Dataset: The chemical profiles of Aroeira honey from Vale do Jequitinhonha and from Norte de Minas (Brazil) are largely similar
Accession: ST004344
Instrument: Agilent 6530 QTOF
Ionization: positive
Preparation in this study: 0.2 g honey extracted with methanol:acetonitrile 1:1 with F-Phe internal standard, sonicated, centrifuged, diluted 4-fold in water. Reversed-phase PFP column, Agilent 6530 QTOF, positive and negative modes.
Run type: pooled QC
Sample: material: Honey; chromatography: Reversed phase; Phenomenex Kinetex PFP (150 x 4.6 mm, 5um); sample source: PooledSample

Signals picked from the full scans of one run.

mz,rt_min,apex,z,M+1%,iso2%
172.102,9.20,4.6e3,2,36,-
509.172,9.20,4.6e3,1,22,53
208.122,9.20,4.5e3,-,-,-
563.112,9.20,4.1e3,1,26,-
191.074,9.20,4.0e3,-,-,-
387.169,9.20,3.9e3,1,33,-
431.209,9.20,3.6e3,-,-,-
227.096,9.20,3.4e3,-,-,-
119.086,9.20,3.1e3,-,-,-
154.130,9.20,3.1e3,-,-,-
105.070,9.20,3.0e3,-,-,-
263.131,9.20,2.9e3,-,-,-
468.192,9.20,2.9e3,-,-,-
259.123,9.20,2.6e3,-,-,-
308.131,9.20,2.2e3,-,-,-
541.110,9.20,2.2e3,-,-,-
223.064,9.20,2.1e3,-,-,-
543.108,9.20,1.8e3,-,-,-
383.032,9.20,1.7e3,-,-,-
623.116,9.20,1.7e3,-,-,-
290.093,9.20,1.7e3,-,-,-
261.133,9.20,1.7e3,-,-,-
237.080,9.20,1.6e3,-,-,-
365.226,9.20,1.6e3,-,-,-
124.991,9.20,1.5e3,-,-,-
339.088,9.20,1.5e3,-,-,-
465.185,9.20,1.5e3,-,-,-
421.255,9.20,1.5e3,-,-,-
125.027,9.20,1.4e3,-,-,-
323.111,9.20,1.4e3,-,-,-
231.082,9.20,1.3e3,-,-,-
207.033,9.20,1.3e3,-,-,-
199.118,9.21,4.7e3,2,23,-
455.211,9.21,4.4e3,1,31,29
469.189,9.21,4.2e3,-,-,-
247.095,9.21,4.0e3,-,-,-
561.114,9.21,3.8e3,-,-,-
261.036,9.21,3.2e3,-,-,-
243.025,9.21,3.0e3,-,-,-
111.081,9.21,2.6e3,-,-,-
221.102,9.21,2.6e3,-,-,-
245.064,9.21,2.3e3,-,-,-
571.146,9.21,1.7e3,-,-,-
573.143,9.21,1.4e3,-,-,-
140.068,9.21,1.4e3,-,-,-
577.089,9.21,1.1e3,-,-,-
123.012,9.21,1.1e3,-,-,-
108.085,9.22,1.5e3,-,-,-
105.043,9.22,1.5e3,-,-,-
439.234,9.22,1.3e3,-,-,-
287.118,9.22,1.1e3,-,-,-
243.940,9.22,1.1e3,-,-,-
414.270,9.23,1.9e3,-,-,-
318.109,9.23,1.7e3,-,-,-
233.135,9.23,1.2e3,-,-,-
297.241,9.23,2.2e3,-,-,-
315.156,9.23,2.1e3,-,-,-
147.056,9.24,3.8e3,-,-,-
258.115,9.24,3.0e3,-,-,-
146.093,9.24,1.2e3,-,-,-
167.105,9.24,1.1e3,-,-,-
335.105,9.24,1.1e3,-,-,-
362.197,9.25,1.7e3,-,-,-
179.070,9.25,1.1e3,-,-,-
441.802,9.26,1.6e3,-,-,-
289.126,9.26,1.4e3,-,-,-
317.116,9.26,1.1e3,-,-,-
228.101,9.27,1.9e3,-,-,-
234.147,9.27,1.8e3,-,-,-
161.061,9.27,1.7e3,-,-,-
141.959,9.27,1.4e3,-,-,-
333.148,9.27,1.3e3,-,-,-
273.183,9.27,1.2e3,-,-,-
140.957,9.27,1.1e3,-,-,-
345.149,9.28,1.5e3,-,-,-
105.034,9.28,1.2e3,-,-,-
167.109,9.28,1.1e3,-,-,-
144.066,9.29,4.5e3,-,-,-
411.164,9.29,3.8e3,1,23,-
215.082,9.29,3.2e3,1,25,-
319.172,9.29,2.8e3,-,-,-
336.106,9.29,1.5e3,-,-,-
166.958,9.29,1.2e3,-,-,-
267.115,9.29,1.1e3,-,-,-
261.129,9.29,2.3e3,-,-,-
109.077,9.29,1.3e3,-,-,-
469.133,9.29,1.2e3,-,-,-
353.304,9.29,1.1e3,-,-,-
178.087,9.29,1.1e3,-,-,-
271.086,9.30,3.1e3,-,-,-
289.161,9.30,2.6e3,-,-,-
513.163,9.30,1.1e3,-,-,-
193.144,9.30,1.1e3,-,-,-
169.077,9.31,2.2e3,-,-,-
289.164,9.31,2.2e3,-,-,-
347.085,9.31,2.0e3,-,-,-
279.159,9.31,1.4e3,-,-,-
337.090,9.32,1.7e3,-,-,-
124.038,9.32,1.3e3,-,-,-
100.937,9.32,1.1e3,-,-,-
215.126,9.34,4.1e3,-,-,-
307.178,9.34,2.8e3,1,29,-
359.158,9.34,1.9e3,-,-,-
216.125,9.34,1.1e3,-,-,-
264.124,9.34,1.3e3,-,-,-
150.112,9.35,1.8e3,-,-,-
439.158,9.35,1.2e3,-,-,-
121.101,9.35,1.1e3,-,-,-
351.134,9.36,2.1e3,-,-,-
389.177,9.36,1.1e3,-,-,-
379.100,9.37,3.0e3,-,-,-
286.202,9.37,2.9e3,-,-,-
217.101,9.37,2.1e3,-,-,-
149.097,9.37,1.9e3,-,-,-
483.149,9.37,1.3e3,-,-,-
160.076,9.37,1.2e3,-,-,-
360.134,9.38,1.7e3,-,-,-
399.127,9.38,1.7e3,-,-,-
244.044,9.38,1.5e3,-,-,-
139.076,9.38,1.4e3,-,-,-
175.006,9.38,1.4e3,-,-,-
300.998,9.38,1.3e3,-,-,-
403.157,9.38,1.3e3,-,-,-
237.113,9.38,1.1e3,-,-,-
107.049,9.39,4.7e3,-,-,-
191.002,9.39,3.8e3,-,-,-
204.011,9.39,2.2e3,-,-,-
275.996,9.39,2.2e3,-,-,-
421.022,9.39,2.1e3,-,-,-
123.081,9.39,2.0e3,-,-,-
109.070,9.39,1.4e3,-,-,-
427.041,9.39,1.4e3,-,-,-
111.045,9.39,1.2e3,-,-,-
167.034,9.39,1.2e3,-,-,-
165.129,9.39,1.1e3,-,-,-
372.164,9.39,1.1e3,-,-,-
207.031,9.39,1.1e3,-,-,-
395.074,9.39,1.1e3,-,-,-
207.138,9.40,4.4e3,-,-,-
399.045,9.40,3.9e3,1,17,-
251.016,9.40,2.9e3,-,-,-
316.975,9.40,2.6e3,-,-,-
418.243,9.40,2.5e3,-,-,-
547.200,9.40,2.2e3,1,27,-
153.029,9.40,2.2e3,-,-,-
163.978,9.40,1.6e3,-,-,-
385.050,9.40,1.6e3,-,-,-
189.127,9.40,1.4e3,-,-,-
105.041,9.40,1.1e3,-,-,-
399.040,9.40,3.3e3,1,20,-
371.168,9.40,2.7e3,-,-,-
343.135,9.40,2.1e3,-,-,-
147.984,9.40,2.0e3,-,-,-
172.063,9.40,1.3e3,-,-,-
123.045,9.40,1.2e3,-,-,-
334.108,9.41,3.0e3,-,-,-
249.024,9.41,2.9e3,-,-,-
371.229,9.41,2.8e3,-,-,-
244.047,9.41,1.2e3,-,-,-
317.156,9.41,1.2e3,-,-,-
445.157,9.41,1.2e3,-,-,-
313.122,9.41,1.1e3,-,-,-
267.061,9.42,1.7e3,-,-,-
129.102,9.42,1.6e3,-,-,-
335.156,9.42,1.5e3,-,-,-
388.256,9.42,1.4e3,-,-,-
257.134,9.42,1.1e3,-,-,-
463.171,9.43,2.2e3,-,-,-
382.148,9.43,1.8e3,-,-,-
174.054,9.43,1.6e3,-,-,-
274.124,9.43,1.4e3,-,-,-
111.089,9.43,1.1e3,-,-,-
120.906,9.43,1.1e3,-,-,-
201.122,9.44,1.2e3,-,-,-
339.084,9.45,1.9e3,-,-,-
207.033,9.45,1.6e3,-,-,-
128.953,9.45,1.6e3,-,-,-
153.026,9.45,1.3e3,-,-,-
242.118,9.45,1.5e3,-,-,-
183.091,9.45,1.4e3,-,-,-
485.164,9.45,1.4e3,-,-,-
283.169,9.45,1.1e3,-,-,-
176.071,9.46,3.3e3,-,-,-
290.103,9.46,1.5e3,-,-,-
367.128,9.46,1.1e3,-,-,-
185.108,9.48,2.9e3,-,-,-
209.114,9.49,1.8e3,-,-,-
158.061,9.49,1.6e3,-,-,-
407.188,9.50,2.1e3,-,-,-
411.158,9.50,1.9e3,-,-,-
321.093,9.50,1.3e3,-,-,-
245.135,9.50,1.1e3,-,-,-
289.125,9.50,1.1e3,-,-,-
425.161,9.50,2.1e3,-,-,-
267.120,9.50,1.9e3,-,-,-
105.035,9.50,1.6e3,-,-,-
242.156,9.50,1.3e3,-,-,-
141.003,9.51,1.5e3,-,-,-
373.153,9.51,1.3e3,-,-,-
188.071,9.52,2.9e3,-,-,-
273.187,9.52,1.3e3,-,-,-
139.073,9.52,1.2e3,-,-,-
465.179,9.52,1.1e3,-,-,-
274.118,9.53,3.5e3,-,-,-
476.185,9.53,1.7e3,-,-,-
307.080,9.53,1.7e3,-,-,-
279.160,9.53,1.3e3,-,-,-
337.090,9.54,3.6e3,-,-,-
311.112,9.54,1.6e3,-,-,-
233.133,9.54,1.5e3,-,-,-
160.078,9.54,1.1e3,-,-,-
128.954,9.54,1.1e3,-,-,-
216.128,9.54,1.1e3,-,-,-
265.024,9.55,1.2e3,-,-,-
128.071,9.56,2.9e3,-,-,-
161.062,9.56,1.2e3,-,-,-
347.130,9.56,2.9e3,-,-,-
348.135,9.56,1.2e3,-,-,-
152.071,9.57,4.6e3,-,-,-
473.193,9.57,4.3e3,1,27,-
284.112,9.57,3.2e3,-,-,-
120.045,9.57,2.1e3,-,-,-
234.148,9.57,1.7e3,-,-,-
243.115,9.57,1.5e3,-,-,-
421.167,9.57,1.3e3,-,-,-
311.140,9.57,1.3e3,-,-,-
240.140,9.57,1.2e3,-,-,-
122.127,9.57,1.1e3,-,-,-
164.930,9.57,1.1e3,-,-,-
109.066,9.58,4.4e3,-,-,-
172.039,9.58,3.1e3,-,-,-
244.943,9.58,2.5e3,-,-,-
313.119,9.58,2.2e3,-,-,-
127.074,9.58,1.8e3,-,-,-
273.124,9.58,1.7e3,-,-,-
132.102,9.58,1.5e3,-,-,-
132.081,9.58,1.2e3,-,-,-
152.901,9.58,1.1e3,-,-,-
116.049,9.59,3.0e3,-,-,-
349.100,9.59,1.9e3,-,-,-
265.132,9.59,1.8e3,-,-,-
335.104,9.59,1.7e3,-,-,-
195.088,9.60,3.0e3,-,-,-
162.056,9.60,1.9e3,-,-,-
100.957,9.60,1.7e3,-,-,-
136.076,9.60,1.6e3,-,-,-
279.118,9.60,1.1e3,-,-,-
123.080,9.61,2.3e3,-,-,-
394.141,9.61,2.0e3,-,-,-
116.935,9.61,1.1e3,-,-,-
260.092,9.61,4.1e3,-,-,-
319.174,9.61,2.4e3,-,-,-
128.951,9.61,1.6e3,-,-,-
159.089,9.61,1.6e3,-,-,-
118.066,9.61,1.4e3,-,-,-
265.024,9.61,1.1e3,-,-,-
230.012,9.61,1.1e3,-,-,-
357.148,9.61,1.1e3,-,-,-
105.034,9.61,1.1e3,-,-,-
319.171,9.62,2.8e3,-,-,-
173.106,9.62,2.8e3,-,-,-
360.136,9.62,1.3e3,-,-,-
249.110,9.62,1.3e3,-,-,-
214.180,9.62,1.2e3,-,-,-
427.188,9.62,1.1e3,-,-,-
258.114,9.62,1.1e3,-,-,-
290.167,9.63,1.3e3,-,-,-
189.126,9.63,1.1e3,-,-,-
128.050,9.64,2.0e3,-,-,-
267.063,9.64,1.7e3,-,-,-
267.114,9.65,4.6e3,-,-,-
145.178,9.65,2.9e3,-,-,-
349.126,9.66,4.1e3,-,-,-
289.162,9.66,4.0e3,-,-,-
307.114,9.66,1.7e3,-,-,-
166.086,9.66,1.6e3,-,-,-
149.057,9.66,1.5e3,-,-,-
186.148,9.66,1.2e3,-,-,-
158.097,9.67,1.8e3,-,-,-
265.027,9.67,1.5e3,-,-,-
273.131,9.67,1.1e3,-,-,-
217.109,9.67,1.1e3,-,-,-
389.178,9.67,1.5e3,-,-,-
100.932,9.67,1.5e3,-,-,-
127.037,9.67,1.2e3,-,-,-
334.223,9.68,3.0e3,-,-,-
365.107,9.68,1.3e3,-,-,-
120.081,9.69,3.3e3,-,-,-
367.130,9.69,2.4e3,-,-,-
116.930,9.69,1.4e3,-,-,-
161.062,9.69,1.4e3,-,-,-
126.092,9.69,1.2e3,-,-,-
137.097,9.69,1.2e3,-,-,-
138.964,9.69,1.1e3,-,-,-
365.114,9.70,1.6e3,-,-,-
162.055,9.70,1.1e3,-,-,-
164.070,9.70,1.1e3,-,-,-
195.065,9.71,4.2e3,-,-,-
133.928,9.71,1.8e3,-,-,-
109.073,9.71,1.5e3,-,-,-
329.169,9.71,1.4e3,-,-,-
335.105,9.71,1.3e3,-,-,-
115.055,9.71,1.2e3,-,-,-
137.964,9.71,1.2e3,-,-,-
152.904,9.72,1.6e3,-,-,-
120.953,9.72,1.5e3,-,-,-
349.184,9.72,1.3e3,-,-,-
315.108,9.72,1.2e3,-,-,-
547.199,9.72,2.1e3,-,-,-
123.044,9.72,1.6e3,-,-,-
317.155,9.72,1.4e3,-,-,-
158.154,9.72,1.1e3,-,-,-
211.131,9.73,1.3e3,-,-,-
353.114,9.73,1.1e3,-,-,-
315.145,9.74,2.7e3,-,-,-
149.059,9.74,2.1e3,-,-,-
217.105,9.74,1.1e3,-,-,-
287.139,9.74,1.1e3,-,-,-
345.152,9.75,1.9e3,-,-,-
273.097,9.75,1.6e3,-,-,-
123.116,9.75,1.4e3,-,-,-
239.083,9.75,1.1e3,-,-,-
331.128,9.77,3.4e3,-,-,-
289.164,9.77,2.0e3,-,-,-
533.217,9.77,1.7e3,-,-,-
271.087,9.77,1.6e3,-,-,-
407.179,9.77,1.1e3,-,-,-
131.162,9.77,1.1e3,-,-,-
253.105,9.77,3.1e3,-,-,-
289.160,9.77,2.0e3,-,-,-
533.224,9.77,1.4e3,-,-,-
363.113,9.77,1.2e3,-,-,-
153.139,9.77,1.1e3,-,-,-
167.036,9.77,1.1e3,-,-,-
409.183,9.78,2.9e3,1,27,-
171.055,9.78,2.3e3,-,-,-
333.150,9.78,2.2e3,-,-,-
349.136,9.78,1.4e3,-,-,-
161.061,9.79,1.7e3,-,-,-
349.100,9.80,2.7e3,-,-,-
160.076,9.80,2.4e3,-,-,-
415.257,9.80,2.2e3,-,-,-
432.282,9.80,1.7e3,-,-,-
127.039,9.80,1.5e3,-,-,-
166.960,9.80,1.1e3,-,-,-
311.114,9.81,2.9e3,-,-,-
309.160,9.81,2.3e3,-,-,-
169.120,9.81,2.0e3,-,-,-
293.102,9.81,1.8e3,-,-,-
382.143,9.81,1.6e3,-,-,-
167.068,9.81,1.5e3,-,-,-
943.992,9.81,1.3e3,-,-,-
367.078,9.82,4.2e3,-,-,-
195.092,9.82,4.2e3,1,18,-
353.157,9.82,3.6e3,-,-,-
150.113,9.82,2.4e3,-,-,-
261.131,9.82,2.1e3,-,-,-
213.103,9.82,1.7e3,-,-,-
188.071,9.82,1.1e3,-,-,-
225.103,9.83,1.5e3,-,-,-
216.980,9.83,1.2e3,-,-,-
324.134,9.83,4.3e3,1,26,-
229.098,9.83,1.9e3,-,-,-
217.108,9.83,1.4e3,-,-,-
244.115,9.83,1.3e3,-,-,-
284.112,9.84,3.2e3,-,-,-
181.122,9.84,1.2e3,-,-,-
336.106,9.84,1.1e3,-,-,-
128.071,9.85,2.4e3,-,-,-
357.152,9.85,1.4e3,-,-,-
221.116,9.85,1.3e3,-,-,-
304.118,9.85,1.2e3,-,-,-
136.111,9.85,1.1e3,-,-,-
273.124,9.86,4.2e3,-,-,-
217.104,9.86,1.4e3,-,-,-
547.204,9.86,1.2e3,-,-,-
349.188,9.86,1.1e3,-,-,-
439.184,9.86,1.1e3,-,-,-
239.085,9.87,1.1e3,-,-,-
134.893,9.87,1.1e3,-,-,-
451.213,9.88,1.8e3,-,-,-
112.955,9.88,1.8e3,-,-,-
289.126,9.88,1.3e3,-,-,-
297.241,9.89,2.3e3,-,-,-
279.160,9.89,1.5e3,-,-,-
353.302,9.89,1.2e3,-,-,-
329.173,9.90,2.2e3,-,-,-
285.162,9.90,1.1e3,-,-,-
144.044,9.90,1.1e3,-,-,-
308.117,9.91,2.4e3,-,-,-
149.059,9.91,2.3e3,-,-,-
145.101,9.91,1.5e3,-,-,-
167.035,9.91,1.1e3,-,-,-
119.086,9.91,1.1e3,-,-,-
307.115,9.92,4.1e3,-,-,-
172.039,9.92,2.0e3,-,-,-
121.101,9.92,1.8e3,-,-,-
233.136,9.92,1.5e3,-,-,-
165.091,9.92,1.4e3,-,-,-
297.095,9.92,1.2e3,-,-,-
